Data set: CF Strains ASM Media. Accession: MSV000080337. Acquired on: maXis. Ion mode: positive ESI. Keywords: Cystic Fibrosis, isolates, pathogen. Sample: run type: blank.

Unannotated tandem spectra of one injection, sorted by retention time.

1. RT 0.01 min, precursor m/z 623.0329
Mass | relative abundance
:--- | :---
99.9935 | 14
125.9875 | 10
186.9650 | 9
229.9841 | 12
247.9315 | 12
267.9362 | 9
278.8652 | 13
289.9416 | 16
292.9235 | 22
331.9575 | 21
346.3265 | 15
351.9573 | 13
354.9386 | 11
393.9711 | 40
395.9699 | 9
413.9718 | 13
415.9682 | 20
416.9607 | 8
455.9799 | 10
456.7208 | 12
457.9857 | 8
475.9909 | 32
476.9790 | 8
477.9899 | 41
540.0070 | 100
541.0087 | 9
558.0140 | 16
623.0322 | 97

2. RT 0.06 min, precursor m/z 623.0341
Mass | relative abundance
:--- | :---
125.9957 | 13
204.9694 | 15
229.9879 | 12
233.7747 | 13
248.9742 | 12
269.9320 | 14
289.9431 | 8
290.9207 | 20
329.9604 | 10
331.9457 | 16
393.9696 | 9
395.9706 | 9
413.9824 | 17
414.9541 | 11
415.9675 | 11
455.9872 | 10
475.9944 | 9
477.9889 | 35
494.0165 | 12
511.4967 | 12
540.0082 | 60
541.0093 | 17
558.0133 | 21
559.0228 | 10
623.0305 | 100

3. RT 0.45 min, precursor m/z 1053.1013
Mass | relative abundance
:--- | :---
132.1026 | 4
220.0358 | 14
257.9922 | 4
922.0098 | 100
922.1701 | 4
923.0145 | 27
924.0460 | 4

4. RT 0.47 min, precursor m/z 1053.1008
Mass | relative abundance
:--- | :---
86.0977 | 8
132.1007 | 12
204.0398 | 6
220.0327 | 10
299.1172 | 5
306.0709 | 6
322.0508 | 6
337.1436 | 6
922.0089 | 100
923.0105 | 15
924.0135 | 7
924.9961 | 3

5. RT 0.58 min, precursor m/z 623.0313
Mass | relative abundance
:--- | :---
67.8949 | 21
114.8881 | 19
131.1004 | 18
136.0637 | 17
150.9823 | 23
226.0326 | 12
266.9425 | 17
285.9539 | 18
292.9272 | 30
316.0557 | 20
331.9537 | 13
349.9654 | 22
367.9778 | 17
393.9683 | 33
413.9741 | 11
415.9780 | 23
455.9911 | 24
456.5259 | 17
475.9967 | 12
477.9905 | 46
540.0063 | 100
541.0135 | 19
558.0245 | 26
621.0455 | 17
623.0324 | 59

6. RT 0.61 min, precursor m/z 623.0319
Mass | relative abundance
:--- | :---
125.9847 | 36
129.9400 | 33
136.0605 | 36
191.0749 | 32
196.8747 | 22
209.9486 | 31
309.9488 | 43
322.0543 | 22
331.9455 | 27
352.9430 | 35
393.9781 | 24
413.9618 | 22
435.9765 | 34
455.9948 | 77
475.9903 | 65
477.9934 | 50
478.0441 | 31
540.0046 | 100
541.0229 | 45
542.0404 | 27
558.0263 | 75
623.0273 | 98

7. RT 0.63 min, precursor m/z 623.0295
Mass | relative abundance
:--- | :---
112.0496 | 13
137.0430 | 15
265.9560 | 14
267.9371 | 14
288.2947 | 14
290.9229 | 13
306.0746 | 10
321.9633 | 15
349.9602 | 10
351.9687 | 12
383.7543 | 15
393.9602 | 18
413.4912 | 17
413.9739 | 12
415.9709 | 27
416.0255 | 11
455.9891 | 20
462.0509 | 15
475.9998 | 23
477.9924 | 24
540.0099 | 90
541.0089 | 12
558.0086 | 43
602.0072 | 15
623.0304 | 100

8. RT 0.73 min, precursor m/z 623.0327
Mass | relative abundance
:--- | :---
136.0647 | 18
211.1483 | 14
227.0792 | 14
228.9672 | 14
230.9326 | 13
240.0685 | 15
244.9315 | 14
256.0269 | 15
269.9361 | 12
290.0546 | 11
329.9581 | 18
331.9506 | 11
332.0699 | 11
351.9636 | 13
354.9397 | 14
413.9724 | 16
415.9807 | 23
455.9797 | 22
464.9739 | 14
475.9895 | 24
477.9945 | 27
505.2090 | 14
520.0009 | 11
540.0041 | 100
541.0201 | 22
558.0109 | 21
602.7440 | 13
623.0317 | 43

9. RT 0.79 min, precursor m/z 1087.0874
Mass | relative abundance
:--- | :---
120.0858 | 14
166.0865 | 12
188.0787 | 4
190.0103 | 6
290.0901 | 4
291.0687 | 5
921.7274 | 5
922.0064 | 100
923.0061 | 31
923.9982 | 6
927.2724 | 4

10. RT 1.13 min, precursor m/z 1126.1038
Mass | relative abundance
:--- | :---
170.0542 | 13
175.1281 | 8
185.0697 | 9
185.9577 | 6
188.0690 | 52
189.0717 | 10
190.0754 | 12
203.0873 | 9
205.0975 | 100
206.0984 | 20
208.1037 | 9
227.0706 | 7
243.0523 | 24
281.0043 | 14
298.9357 | 13
385.2634 | 9
539.4278 | 5
611.1633 | 9
644.4967 | 8
705.0615 | 8
711.2400 | 6
793.2178 | 11
799.4330 | 6
922.0132 | 33
922.8444 | 6
923.0151 | 6
924.0223 | 11
951.2972 | 8

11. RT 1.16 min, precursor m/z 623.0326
Mass | relative abundance
:--- | :---
188.0781 | 19
197.1092 | 17
208.1121 | 20
229.9099 | 28
249.0021 | 21
287.9474 | 17
288.9940 | 16
292.0060 | 17
309.0030 | 17
333.9507 | 28
354.9362 | 19
363.9356 | 17
374.9545 | 18
378.9722 | 18
393.9729 | 42
394.9843 | 19
398.9568 | 25
413.9796 | 29
451.0466 | 19
455.9898 | 29
475.9885 | 17
477.9852 | 45
478.9977 | 23
540.0062 | 91
558.0175 | 57
558.0668 | 17
602.0335 | 20
623.0340 | 100

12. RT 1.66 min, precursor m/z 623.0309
Mass | relative abundance
:--- | :---
185.9468 | 16
205.0950 | 15
227.0734 | 15
269.9423 | 17
289.9397 | 13
290.0156 | 14
290.9252 | 12
312.0084 | 14
331.9583 | 21
332.9308 | 12
333.9496 | 14
349.9580 | 12
353.9596 | 17
365.9408 | 13
370.9622 | 16
414.0335 | 17
415.9630 | 29
416.9711 | 13
455.9756 | 23
457.9894 | 16
475.9903 | 25
477.9877 | 70
478.9764 | 23
540.0036 | 85
540.1018 | 13
541.0121 | 18
558.0195 | 18
623.0307 | 100

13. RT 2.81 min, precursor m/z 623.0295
Mass | relative abundance
:--- | :---
83.0576 | 30
84.0461 | 24
127.0848 | 26
144.0630 | 27
155.0813 | 45
167.9967 | 28
189.0941 | 24
204.9780 | 30
213.0996 | 24
260.0854 | 26
268.1300 | 25
286.1396 | 30
342.1700 | 24
371.0191 | 27
386.1802 | 42
416.1471 | 24
455.9825 | 24
456.2053 | 36
475.9818 | 42
477.9887 | 46
479.0089 | 26
497.1365 | 26
513.1662 | 25
540.0056 | 100
558.0108 | 40
574.2704 | 29
621.3274 | 26
623.0280 | 76

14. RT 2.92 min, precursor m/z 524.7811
Mass | relative abundance
:--- | :---
110.0689 | 13
143.1127 | 15
155.0833 | 42
167.0757 | 13
183.1490 | 23
187.0706 | 14
187.1484 | 14
202.0855 | 16
203.1042 | 15
244.1684 | 17
245.1139 | 19
250.0822 | 15
260.1225 | 16
272.1592 | 13
284.1919 | 16
285.1478 | 12
285.2082 | 13
310.0941 | 13
325.1784 | 14
342.1660 | 100
343.1754 | 20
346.1934 | 13
357.1747 | 41
373.2665 | 16
396.2304 | 14
408.2279 | 14
485.3583 | 14
486.3549 | 13

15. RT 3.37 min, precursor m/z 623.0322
Mass | relative abundance
:--- | :---
86.0601 | 21
103.0421 | 23
113.0695 | 20
116.0631 | 21
125.9916 | 23
133.0699 | 20
141.0231 | 22
182.0587 | 23
183.1520 | 23
197.1351 | 20
228.1371 | 19
229.9825 | 20
232.0987 | 20
244.1269 | 21
266.2840 | 20
270.1810 | 38
277.1537 | 28
289.9297 | 19
297.1513 | 20
321.1228 | 21
372.9484 | 20
374.9511 | 20
415.9798 | 21
458.0058 | 20
477.9827 | 27
540.0042 | 64
558.0142 | 43
623.0373 | 100

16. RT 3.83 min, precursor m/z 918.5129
Mass | relative abundance
:--- | :---
116.0672 | 42
174.1298 | 46
183.1545 | 41
200.0673 | 41
204.0883 | 51
205.0778 | 48
223.9599 | 43
227.0644 | 57
274.1026 | 48
301.1598 | 43
318.9886 | 48
355.0636 | 43
460.2413 | 75
465.2101 | 48
470.2227 | 50
474.2184 | 56
482.2299 | 43
569.2907 | 44
656.3608 | 92
674.3612 | 50
684.2984 | 46
753.0817 | 49
769.4207 | 48
772.3119 | 43
787.3867 | 45
887.7252 | 68
898.6802 | 49
918.5243 | 100

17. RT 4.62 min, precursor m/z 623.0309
Mass | relative abundance
:--- | :---
86.0939 | 19
139.0936 | 17
158.0635 | 18
179.1197 | 15
207.1178 | 17
209.1108 | 19
216.1163 | 19
242.9690 | 16
267.9433 | 26
269.9449 | 16
274.9320 | 20
277.1624 | 18
289.1185 | 18
289.9337 | 20
387.9553 | 16
394.0518 | 17
395.9729 | 18
415.9804 | 21
455.9826 | 23
477.9935 | 73
535.1688 | 21
537.3046 | 22
540.0028 | 55
540.0658 | 19
541.0283 | 27
558.0149 | 20
558.1220 | 16
623.0295 | 100

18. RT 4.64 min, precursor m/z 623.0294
Mass | relative abundance
:--- | :---
86.0995 | 23
120.0797 | 59
151.0040 | 26
155.1134 | 25
155.1629 | 28
196.1333 | 26
225.9271 | 24
247.9336 | 24
249.1557 | 29
258.1397 | 25
288.9834 | 24
329.1830 | 26
331.9516 | 52
336.9536 | 36
381.2202 | 27
393.9660 | 58
394.0005 | 23
413.9799 | 33
414.0327 | 29
416.9500 | 24
469.1491 | 24
476.0034 | 24
519.9969 | 28
540.0126 | 73
540.0643 | 35
541.0069 | 35
558.0143 | 61
623.0313 | 100

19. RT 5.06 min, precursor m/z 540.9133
Mass | relative abundance
:--- | :---
109.0071 | 11
140.0681 | 6
152.9995 | 31
181.0629 | 8
182.0706 | 7
200.9532 | 17
202.9524 | 10
210.0661 | 39
211.0707 | 19
273.0207 | 9
274.0284 | 8
352.9469 | 65
353.9513 | 18
354.9456 | 79
355.0409 | 7
355.9444 | 12
378.1945 | 6
379.0330 | 100
380.0372 | 20
381.0309 | 83
381.0887 | 11
382.0338 | 24
382.6959 | 7
410.9366 | 7
444.9284 | 10
446.9201 | 7
538.9196 | 23
540.9139 | 41

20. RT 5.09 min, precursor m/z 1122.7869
Mass | relative abundance
:--- | :---
120.0803 | 12
201.1173 | 13
233.1643 | 14
282.1012 | 12
307.1222 | 12
433.2411 | 12
538.9171 | 30
540.2537 | 13
540.9092 | 12
562.8915 | 34
580.9685 | 13
582.5987 | 13
582.8784 | 100
582.9471 | 20
583.4338 | 15
583.8793 | 14
584.8754 | 97
585.8732 | 28
586.8810 | 47
587.8706 | 15
600.8926 | 18
623.9267 | 12
637.8316 | 14
660.8171 | 14
690.7610 | 13
1029.3562 | 15
1031.5043 | 13
1075.5396 | 14

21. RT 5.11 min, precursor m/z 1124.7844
Mass | relative abundance
:--- | :---
155.0765 | 10
202.1166 | 9
300.1291 | 11
490.4095 | 9
515.2806 | 9
517.0419 | 9
540.9168 | 13
541.0212 | 10
562.8943 | 22
563.8992 | 18
566.9203 | 14
582.2966 | 11
582.8774 | 18
583.8789 | 19
584.8782 | 100
585.8798 | 12
586.8752 | 58
587.8675 | 20
587.9369 | 11
614.8569 | 10
670.8142 | 11
743.4082 | 11
773.3340 | 10
853.3400 | 12
898.8348 | 11
1090.9867 | 11
1110.6140 | 9
1124.7759 | 10

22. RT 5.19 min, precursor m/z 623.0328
Mass | relative abundance
:--- | :---
93.8879 | 25
136.0744 | 25
148.9593 | 25
194.0954 | 26
194.9827 | 30
240.1455 | 26
289.9544 | 28
301.1113 | 26
310.7559 | 31
331.9555 | 52
334.9465 | 27
351.9615 | 29
354.1388 | 32
393.9721 | 39
415.9775 | 29
418.9825 | 30
423.1798 | 29
455.9911 | 50
468.8225 | 29
477.9874 | 79
479.0178 | 27
493.0145 | 25
540.0086 | 100
544.0027 | 30
558.0146 | 50
595.2470 | 33
621.0353 | 26
623.0320 | 62

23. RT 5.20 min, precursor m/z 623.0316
Mass | relative abundance
:--- | :---
113.0673 | 17
123.0106 | 16
186.9811 | 18
226.9777 | 16
228.7481 | 15
241.0338 | 15
247.9338 | 16
250.9131 | 15
268.9863 | 17
289.9388 | 16
331.9596 | 28
334.9361 | 19
352.9582 | 16
373.9700 | 17
393.9689 | 36
398.2031 | 15
405.8636 | 17
415.9810 | 35
455.9927 | 30
476.9324 | 17
477.9827 | 59
492.3445 | 15
519.9983 | 17
540.0089 | 100
540.9912 | 18
558.0154 | 33
584.8658 | 15
623.0316 | 99

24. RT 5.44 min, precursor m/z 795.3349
Mass | relative abundance
:--- | :---
106.9630 | 9
121.0627 | 11
142.9416 | 7
150.0508 | 7
159.0927 | 8
215.1433 | 9
236.9773 | 8
267.1247 | 9
286.1425 | 10
299.1350 | 10
300.1156 | 7
327.1349 | 7
353.6721 | 8
387.1823 | 7
401.8886 | 8
409.1620 | 100
410.1655 | 43
410.2564 | 9
411.1786 | 15
411.2823 | 8
415.8640 | 8
470.8655 | 7
480.8867 | 7
521.0187 | 9
632.8770 | 9
649.1427 | 8
754.9763 | 8
756.7634 | 9

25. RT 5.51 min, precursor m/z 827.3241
Mass | relative abundance
:--- | :---
164.9243 | 7
209.0826 | 8
267.0041 | 8
284.1013 | 6
337.9911 | 9
366.7318 | 6
394.9920 | 6
412.4733 | 7
416.9343 | 7
425.1556 | 100
425.2023 | 13
425.2327 | 15
426.1595 | 32
427.1656 | 15
447.0908 | 6
451.2067 | 7
452.7492 | 6
458.8178 | 9
495.7636 | 7
519.2725 | 6
552.4222 | 6
556.4288 | 8
578.6710 | 8
610.9167 | 7
647.3806 | 10
658.8870 | 7
684.3967 | 6
685.0469 | 8

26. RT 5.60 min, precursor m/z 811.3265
Mass | relative abundance
:--- | :---
115.0371 | 8
153.0679 | 6
162.0471 | 8
187.1085 | 8
209.9282 | 9
251.0165 | 6
265.1039 | 7
313.1396 | 6
321.0579 | 6
339.0113 | 8
361.9962 | 7
376.8077 | 6
391.1100 | 6
401.3063 | 7
409.1609 | 100
409.2537 | 10
410.1638 | 20
411.1681 | 13
412.1744 | 6
423.1940 | 10
425.0832 | 6
425.1466 | 75
426.1467 | 15
428.1378 | 8
428.7921 | 7
432.4510 | 6
556.2878 | 6
797.2635 | 6

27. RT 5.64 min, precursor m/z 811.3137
Mass | relative abundance
:--- | :---
387.1811 | 3
409.1630 | 23
409.2379 | 3
410.1658 | 6
425.1372 | 100
426.1413 | 21
427.1380 | 9
428.1349 | 3
428.7943 | 2

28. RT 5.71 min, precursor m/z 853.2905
Mass | relative abundance
:--- | :---
84.0770 | 16
115.0457 | 14
133.0604 | 15
154.0828 | 14
167.1064 | 11
197.1313 | 13
215.1415 | 13
267.1241 | 11
351.2193 | 11
398.2260 | 13
409.1626 | 100
409.2059 | 17
409.2979 | 12
410.1654 | 26
410.9726 | 12
411.1339 | 13
415.1865 | 11
423.7850 | 11
429.9165 | 12
465.1880 | 11
467.1240 | 12
468.3231 | 12
469.1838 | 19
469.2140 | 14
471.1317 | 13
486.0783 | 13
655.4266 | 18
807.9954 | 16

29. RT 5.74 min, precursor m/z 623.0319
Mass | relative abundance
:--- | :---
129.1412 | 38
147.1210 | 26
237.1176 | 28
239.1176 | 25
245.9341 | 24
254.9210 | 27
259.1436 | 25
273.0139 | 24
274.9388 | 27
278.9647 | 31
290.9298 | 27
331.0034 | 29
351.9498 | 25
353.9814 | 29
409.1609 | 88
409.2094 | 28
410.1704 | 44
429.2490 | 26
441.9648 | 26
455.9759 | 33
537.1437 | 29
540.0053 | 100
558.0148 | 48
559.0338 | 36
593.3760 | 32
620.2870 | 24
621.4411 | 35
623.0340 | 80

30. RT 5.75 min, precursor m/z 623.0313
Mass | relative abundance
:--- | :---
155.1086 | 22
175.0832 | 21
196.8692 | 19
204.0911 | 21
208.9617 | 22
245.9343 | 23
249.9664 | 22
289.9443 | 21
325.1744 | 20
336.9030 | 24
352.0098 | 23
396.9580 | 22
409.1597 | 80
410.1594 | 23
413.9738 | 22
414.0373 | 23
415.9792 | 24
443.1319 | 23
457.9841 | 23
475.9882 | 37
477.9802 | 34
478.9831 | 30
495.0027 | 21
540.0053 | 63
541.0101 | 28
558.0051 | 54
620.4034 | 42
623.0293 | 100

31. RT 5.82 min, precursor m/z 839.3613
Mass | relative abundance
:--- | :---
121.0625 | 12
156.9136 | 14
224.9603 | 11
270.9749 | 14
277.1682 | 11
298.1348 | 11
334.2119 | 11
374.3538 | 13
409.0447 | 14
409.1576 | 88
409.2498 | 13
412.1759 | 17
427.1102 | 11
453.1855 | 100
454.1943 | 32
505.0569 | 11
505.9687 | 12
619.2925 | 11
634.7175 | 12
668.4783 | 14
670.2681 | 15
679.0195 | 11
680.3151 | 12
694.9728 | 15
707.1519 | 12
710.1417 | 13
761.1486 | 12
837.2441 | 11

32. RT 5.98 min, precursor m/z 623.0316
Mass | relative abundance
:--- | :---
139.0751 | 26
164.9882 | 20
239.1271 | 24
256.2625 | 22
256.9216 | 21
286.1456 | 19
290.9268 | 21
310.9979 | 19
311.9627 | 22
352.9373 | 24
355.2884 | 30
378.1599 | 22
393.9722 | 19
409.1818 | 26
413.2733 | 20
437.2766 | 21
449.0224 | 22
449.4817 | 23
455.9830 | 82
475.9894 | 19
477.9807 | 40
481.0563 | 28
509.0771 | 20
537.1352 | 22
540.0067 | 90
540.9954 | 24
558.0126 | 26
623.0264 | 100

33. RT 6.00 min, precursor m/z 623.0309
Mass | relative abundance
:--- | :---
181.0354 | 22
208.0089 | 24
236.9742 | 27
239.1395 | 24
256.8165 | 23
287.9374 | 26
295.1942 | 22
299.6921 | 23
300.9942 | 22
311.0015 | 29
311.9522 | 30
331.9449 | 24
333.9471 | 25
382.7352 | 23
393.9774 | 23
397.9490 | 25
409.1736 | 41
410.1815 | 28
414.9967 | 22
415.9718 | 23
429.9790 | 22
478.0017 | 33
484.0301 | 24
540.0016 | 74
541.0049 | 25
565.1378 | 31
590.1854 | 29
623.0297 | 100

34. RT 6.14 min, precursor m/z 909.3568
Mass | relative abundance
:--- | :---
204.0601 | 4
212.9085 | 4
268.8559 | 4
355.2812 | 3
362.1974 | 3
383.2606 | 4
404.8590 | 4
437.1942 | 100
438.1965 | 29
438.2591 | 3
439.2130 | 7
461.0097 | 3
473.1761 | 3
491.1275 | 9
492.1347 | 10
493.1312 | 3
494.1148 | 3
495.1516 | 17
495.8130 | 3
495.9547 | 3
496.1592 | 10
497.1548 | 10
497.2773 | 3
499.1643 | 6
509.1340 | 4
560.3753 | 3
579.1214 | 3
666.1740 | 3

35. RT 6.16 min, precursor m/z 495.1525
Mass | relative abundance
:--- | :---
95.0764 | 10
98.9826 | 9
124.0867 | 7
155.0075 | 7
159.1581 | 5
184.0726 | 31
198.2022 | 7
212.9870 | 7
235.0597 | 5
235.1725 | 6
241.0587 | 8
242.0257 | 5
303.1090 | 6
333.3121 | 4
339.1806 | 7
341.2228 | 7
352.2716 | 10
365.0861 | 7
386.1304 | 5
434.5256 | 5
437.1955 | 100
437.2800 | 4
438.1980 | 36
439.0414 | 6
439.1914 | 9
440.2023 | 5
440.9219 | 4
467.4128 | 6

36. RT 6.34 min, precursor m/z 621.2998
Mass | relative abundance
:--- | :---
95.0878 | 55
139.1126 | 45
148.1210 | 44
171.1054 | 45
189.1288 | 51
205.0037 | 47
207.9830 | 49
212.9169 | 47
243.2173 | 50
269.9910 | 54
273.1324 | 54
288.9229 | 42
313.1257 | 50
361.2102 | 53
361.2668 | 44
371.9656 | 42
412.1424 | 42
413.9684 | 100
414.9842 | 49
455.9908 | 62
458.1581 | 47
458.4900 | 42
463.2739 | 45
466.2393 | 44
468.3922 | 48
475.9963 | 48
478.0019 | 65
580.9829 | 45

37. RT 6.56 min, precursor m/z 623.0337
Mass | relative abundance
:--- | :---
104.1060 | 27
165.0954 | 25
186.9590 | 28
189.9334 | 24
194.1231 | 27
204.1422 | 28
205.0805 | 25
210.1213 | 25
216.8869 | 25
289.9431 | 34
290.9319 | 53
322.2733 | 39
351.9501 | 24
394.9762 | 28
395.9626 | 25
396.9936 | 23
415.9688 | 57
426.2359 | 31
433.9779 | 26
455.9865 | 33
478.9699 | 25
507.2484 | 24
509.2697 | 25
540.0046 | 72
542.0159 | 28
573.0993 | 25
576.2778 | 24
623.0329 | 100

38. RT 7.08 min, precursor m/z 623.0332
Mass | relative abundance
:--- | :---
173.0166 | 28
184.0769 | 30
197.0002 | 32
198.0507 | 25
203.0445 | 24
218.0995 | 25
265.0122 | 34
270.7755 | 24
283.0196 | 73
285.8295 | 32
287.9540 | 26
308.8735 | 24
334.2411 | 26
341.3000 | 28
344.2139 | 26
353.9780 | 28
429.2411 | 26
431.2285 | 26
443.2592 | 26
445.2224 | 37
505.0081 | 26
523.4210 | 28
538.8732 | 30
569.3034 | 29
569.4172 | 30
580.2692 | 24
621.2137 | 26
623.0326 | 100

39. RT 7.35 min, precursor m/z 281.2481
Mass | relative abundance
:--- | :---
50.9603 | 6
81.0714 | 12
91.0513 | 9
99.0497 | 9
108.0160 | 7
121.0269 | 32
131.0003 | 9
136.9285 | 11
149.0226 | 100
150.0280 | 7
151.0246 | 10
154.9503 | 10
174.9518 | 7
180.9604 | 8
190.9622 | 5
192.9700 | 6
201.0469 | 7
202.0541 | 8
210.9671 | 11
248.9895 | 10

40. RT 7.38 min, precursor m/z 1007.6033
Mass | relative abundance
:--- | :---
184.0718 | 7
281.1173 | 5
283.1440 | 6
341.3020 | 6
350.2555 | 6
461.2354 | 6
461.2696 | 7
465.2485 | 8
482.3261 | 8
483.3282 | 8
504.3276 | 10
508.3014 | 8
520.2970 | 6
524.3700 | 46
525.5745 | 6
526.2847 | 100
526.4362 | 8
527.2913 | 30
527.7825 | 6
542.2749 | 8
543.3586 | 6
577.1325 | 8
634.4977 | 6
670.2326 | 7
710.2960 | 6
763.5257 | 6
820.5736 | 7
888.4596 | 7

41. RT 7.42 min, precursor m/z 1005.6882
Mass | relative abundance
:--- | :---
104.1102 | 12
184.0720 | 16
185.0775 | 7
241.0860 | 8
276.2095 | 9
313.3052 | 8
371.7931 | 8
413.2004 | 9
442.7638 | 7
466.0034 | 7
472.0346 | 7
475.1623 | 7
477.8048 | 7
478.8525 | 10
506.3536 | 18
524.3724 | 100
524.4437 | 25
525.3736 | 19
526.2921 | 17
526.3266 | 7
526.3758 | 24
538.2689 | 7
546.3537 | 15
547.3489 | 21
598.4280 | 7
664.3222 | 8
799.2634 | 8
970.4158 | 11

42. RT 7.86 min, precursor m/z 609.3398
Mass | relative abundance
:--- | :---
111.0827 | 9
150.0190 | 7
169.0496 | 9
184.0729 | 9
190.9594 | 8
197.0756 | 7
221.1485 | 9
263.1593 | 7
309.1925 | 9
321.2397 | 9
322.2390 | 8
337.2059 | 8
346.1676 | 7
367.1849 | 7
373.2164 | 7
391.2478 | 7
396.1702 | 7
410.1593 | 8
425.4005 | 8
426.3958 | 7
487.3416 | 8
507.3918 | 9
508.4088 | 7
515.1812 | 8
542.9369 | 7
579.9006 | 7
595.0191 | 9
609.3383 | 100

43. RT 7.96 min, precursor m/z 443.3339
Mass | relative abundance
:--- | :---
102.0898 | 10
102.1078 | 9
130.0806 | 9
131.1734 | 7
135.0053 | 6
165.0113 | 9
169.0834 | 7
174.9966 | 8
237.0569 | 11
277.1422 | 6
283.2713 | 9
284.2625 | 16
292.3120 | 11
321.2401 | 10
325.3755 | 7
334.9287 | 8
337.2136 | 8
338.2401 | 9
341.1785 | 7
343.2340 | 10
358.2284 | 8
381.2784 | 11
398.8538 | 8
420.0619 | 7
434.8775 | 8
440.5042 | 11
441.2346 | 9
443.3331 | 100

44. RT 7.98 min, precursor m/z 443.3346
Mass | relative abundance
:--- | :---
80.9427 | 7
85.0625 | 5
119.0827 | 5
121.1043 | 6
132.9828 | 6
167.1941 | 8
170.0930 | 8
176.0764 | 6
188.0699 | 7
195.0884 | 8
202.0914 | 9
210.1763 | 9
235.0961 | 10
237.1151 | 8
262.1127 | 9
287.1960 | 8
316.2292 | 6
323.3600 | 5
330.3210 | 5
361.0709 | 9
387.2950 | 6
394.3725 | 5
405.1510 | 7
424.3139 | 6
437.5347 | 7
439.4328 | 10
440.4584 | 5
443.3366 | 100

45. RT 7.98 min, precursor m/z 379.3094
Mass | relative abundance
:--- | :---
81.0447 | 11
84.0863 | 13
131.0824 | 6
138.0293 | 14
140.1416 | 9
149.0663 | 14
159.1153 | 6
169.0705 | 6
173.0927 | 8
182.0819 | 30
194.8775 | 10
195.0921 | 13
196.0990 | 14
197.0982 | 13
209.1258 | 9
235.0930 | 7
269.2374 | 8
272.3318 | 7
293.1998 | 10
321.1725 | 15
321.2865 | 10
358.2511 | 6
377.3682 | 8
379.3116 | 100

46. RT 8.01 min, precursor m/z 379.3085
Mass | relative abundance
:--- | :---
89.0574 | 12
96.0888 | 7
120.0826 | 12
121.0648 | 10
124.0887 | 13
125.8286 | 11
128.0593 | 12
161.1300 | 9
182.0854 | 35
183.0953 | 12
184.0918 | 8
185.1317 | 10
189.1590 | 7
196.0891 | 14
200.9455 | 5
209.1055 | 14
237.1393 | 9
245.2242 | 11
251.1553 | 5
275.2985 | 12
285.2183 | 9
307.2130 | 9
341.2590 | 8
363.9811 | 12
379.3105 | 100

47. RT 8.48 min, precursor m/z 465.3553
Mass | relative abundance
:--- | :---
81.0679 | 20
85.0093 | 19
89.0574 | 19
102.0923 | 38
107.0883 | 13
121.0933 | 13
123.1163 | 13
153.8832 | 13
184.0703 | 13
208.1064 | 15
242.2851 | 14
267.2668 | 12
311.2949 | 68
312.2955 | 16
328.3202 | 14
329.3207 | 12
347.3412 | 14
349.2109 | 13
355.2059 | 17
368.0427 | 20
368.3514 | 100
369.3533 | 21
384.0896 | 14
390.4070 | 12
391.2598 | 13
394.7197 | 13
402.3069 | 16
465.3536 | 44

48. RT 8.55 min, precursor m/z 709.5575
Mass | relative abundance
:--- | :---
119.0850 | 4
197.1206 | 5
205.0638 | 4
212.1146 | 3
232.1278 | 4
237.2223 | 5
243.2053 | 4
263.0759 | 4
269.1918 | 4
277.9637 | 3
297.0930 | 4
319.2614 | 4
325.1991 | 4
341.2007 | 3
353.2656 | 36
353.3303 | 4
354.2689 | 7
354.3340 | 4
355.2703 | 4
361.7551 | 4
378.2841 | 3
378.3537 | 4
379.2818 | 100
380.2825 | 18
381.2874 | 5
383.2841 | 4
573.4669 | 4
616.6798 | 3

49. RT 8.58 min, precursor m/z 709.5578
Mass | relative abundance
:--- | :---
176.0738 | 8
178.1231 | 15
179.1256 | 9
184.0690 | 8
337.2028 | 7
349.2038 | 7
349.2895 | 8
351.2847 | 6
353.2669 | 51
354.2759 | 8
355.2707 | 7
356.0947 | 11
369.3599 | 7
377.1714 | 6
378.2995 | 8
379.2835 | 100
380.2834 | 26
382.3039 | 7
405.1991 | 8
406.3002 | 8
430.2184 | 7
439.3703 | 6
534.4348 | 7
539.3724 | 7
573.5905 | 11
579.9972 | 7
590.3839 | 8
650.3234 | 7

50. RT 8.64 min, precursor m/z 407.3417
Mass | relative abundance
:--- | :---
82.0679 | 7
91.0533 | 7
103.0360 | 9
117.0696 | 8
123.1076 | 5
130.9913 | 7
134.9984 | 5
137.0688 | 5
144.0036 | 8
159.1128 | 4
167.0733 | 5
167.1452 | 7
182.0785 | 11
184.0743 | 25
195.0829 | 5
210.1187 | 5
241.0184 | 6
264.2604 | 5
288.1973 | 6
292.3018 | 5
304.8138 | 8
315.2225 | 6
360.3158 | 6
376.2916 | 7
387.2910 | 7
391.1146 | 8
404.9709 | 6
407.3427 | 100

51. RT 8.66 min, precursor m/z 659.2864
Mass | relative abundance
:--- | :---
129.0962 | 6
140.0685 | 6
187.0462 | 5
201.0188 | 9
216.2219 | 6
246.1434 | 6
270.3146 | 6
282.3252 | 6
286.3105 | 7
291.1948 | 5
303.2297 | 6
304.2621 | 7
315.1906 | 6
349.2370 | 7
351.2719 | 5
363.2079 | 5
369.4207 | 5
406.9171 | 5
495.2666 | 11
519.4406 | 5
528.2166 | 6
582.2380 | 17
583.2666 | 7
607.3928 | 7
638.3149 | 8
639.3087 | 6
640.3221 | 7
659.2863 | 100
